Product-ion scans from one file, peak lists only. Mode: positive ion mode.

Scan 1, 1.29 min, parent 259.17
84.0756 3
104.1018 39
110.0897 5
123.0041 17
130.1444 4
140.1768 36
141.1326 45
142.1526 5
144.1105 16
168.9152 16
171.1866 5
188.2135 4
191.1342 18
196.1068 3
197.1490 11
198.1804 7
199.1279 16
200.2211 5
211.1891 4
212.2227 7
214.1747 36
222.1850 16
223.1426 16
231.2849 4
240.1818 41
241.1561 100
242.2758 31
250.1828 4

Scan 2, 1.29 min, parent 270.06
124.0300 5
134.0385 12
141.1350 10
152.0801 79
156.1898 11
168.9174 4
170.0475 68
173.0884 5
179.1009 5
182.1230 4
208.1914 6
210.2497 13
211.2176 84
223.0315 4
224.2644 7
225.1618 6
225.9968 18
227.1777 4
228.2119 7
233.0693 4
234.2290 6
251.1441 32
252.0954 84
253.2169 100
260.3167 12

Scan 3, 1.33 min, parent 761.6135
513.0804 12
555.1833 17
575.0198 12
575.9415 14
576.5503 11
577.2394 11
587.2409 11
599.2628 18
600.2242 16
613.2885 13
614.0900 15
619.3147 12
632.1533 11
642.7204 18
643.9895 10
645.0863 14
662.3499 13
670.8577 10
676.9449 38
686.9457 10
716.2963 20
717.1158 16
724.5188 10
725.3781 11
742.2686 44
743.1697 100
744.2665 29
745.5569 11

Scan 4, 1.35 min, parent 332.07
156.1096 10
158.1581 6
175.1845 6
199.1670 21
200.2061 6
213.0800 6
218.2488 7
232.1197 5
241.1562 9
242.0133 10
243.1329 12
247.1380 12
248.0658 14
261.2178 7
263.1075 11
264.0788 10
271.2570 9
272.1630 6
273.0901 8
287.2493 6
288.1773 10
289.1165 5
296.2656 10
297.3352 6
313.1795 44
314.1724 100
315.2207 44
322.9228 8

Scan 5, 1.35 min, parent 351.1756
128.1629 14
208.0706 3
225.2564 12
237.2759 3
290.2020 5
291.2661 4
297.2942 42
307.1462 4
315.2485 100
332.1284 12
333.2333 73
334.1882 4

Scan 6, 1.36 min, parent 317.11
184.0642 5
217.2595 3
226.1605 9
274.2010 14
298.1252 13
299.1462 100
300.1495 28

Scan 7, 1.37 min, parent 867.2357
526.1064 5
543.2401 6
544.2524 10
575.3995 6
646.2860 5
661.3239 6
663.0370 8
665.3057 100
666.3704 7
682.3658 5
687.2166 10
688.3707 8
694.5644 4
705.2776 5
706.2242 41
707.3079 13
721.1790 6
748.5221 4
778.2875 4
785.2166 7
787.3569 5
807.2534 7
808.3503 74
809.3519 29
845.8873 4
850.3850 26
851.2422 11
852.3849 7

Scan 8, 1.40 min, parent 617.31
384.0962 11
393.2794 12
394.0666 46
410.0945 100
411.0058 10
419.8965 17
431.1150 22
432.0977 12
449.1050 13
454.1194 14
455.9525 14
470.1897 11
473.1971 16
478.7527 13
486.2376 10
487.3309 11
488.4876 12
501.2330 15
503.8945 13
516.1291 24
544.3542 17
556.1276 15
572.1179 27
573.3004 26
574.1339 14
598.1036 88
599.1190 56
600.1641 57

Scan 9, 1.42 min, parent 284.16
140.1410 23
152.1223 10
154.1993 24
156.1976 16
170.1911 30
187.0941 12
193.1161 34
195.2069 20
197.2265 13
209.1560 23
212.1980 15
214.9342 14
216.0878 11
221.2104 16
224.0464 17
225.1118 18
238.1780 15
239.2455 39
240.3039 21
242.2054 11
243.1834 11
256.2598 11
257.1377 34
265.1712 94
266.2283 100
267.1840 80
268.2418 39
274.8407 16

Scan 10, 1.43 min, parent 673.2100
449.9563 13
485.9713 23
487.1167 19
488.2083 15
504.1266 17
509.7658 17
510.4369 37
524.1906 14
543.3954 25
544.2817 20
545.1657 14
552.1909 14
556.2925 15
557.4413 13
560.2339 15
572.0734 13
573.0883 23
588.2031 15
612.0629 17
613.1027 20
614.2007 23
615.2524 15
628.0850 88
629.2026 22
630.1133 33
654.0469 69
655.0482 100
656.1544 42

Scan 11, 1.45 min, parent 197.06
96.0175 42
97.0887 4
102.0511 14
110.1023 22
111.0967 8
112.9991 20
123.1016 6
124.1550 6
134.1415 4
135.8976 4
137.1129 9
138.1021 6
151.9891 34
154.0750 38
156.1421 6
168.1076 5
173.0413 4
178.0779 54
179.1097 100
180.1573 41
181.1934 6
188.1156 14

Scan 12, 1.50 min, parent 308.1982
126.0846 4
136.1754 4
140.1483 4
151.1958 7
156.0573 6
159.1163 4
180.1095 5
188.1643 13
193.2392 3
194.1250 3
195.2016 5
209.0863 6
210.0721 8
213.0545 16
225.2258 10
226.0816 9
235.0918 5
237.1369 5
248.0158 3
249.0187 6
251.1722 4
264.1509 7
265.1333 9
266.1078 5
273.1230 22
291.1431 100
292.2030 44
293.2324 16

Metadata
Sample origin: Bacillus
Acquired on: LTQ FT
Preparation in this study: Bacterial colonies on agar sampled directly by nanospray desorption electrospray ionisation (nanoDESI) MS/MS on an LTQ FT instrument.
Material: bacterial colony
Method: nanoDESI LTQ FT
Project: MS/MS networking guided analysis of molecule and gene cluster families - Figure 1
Repository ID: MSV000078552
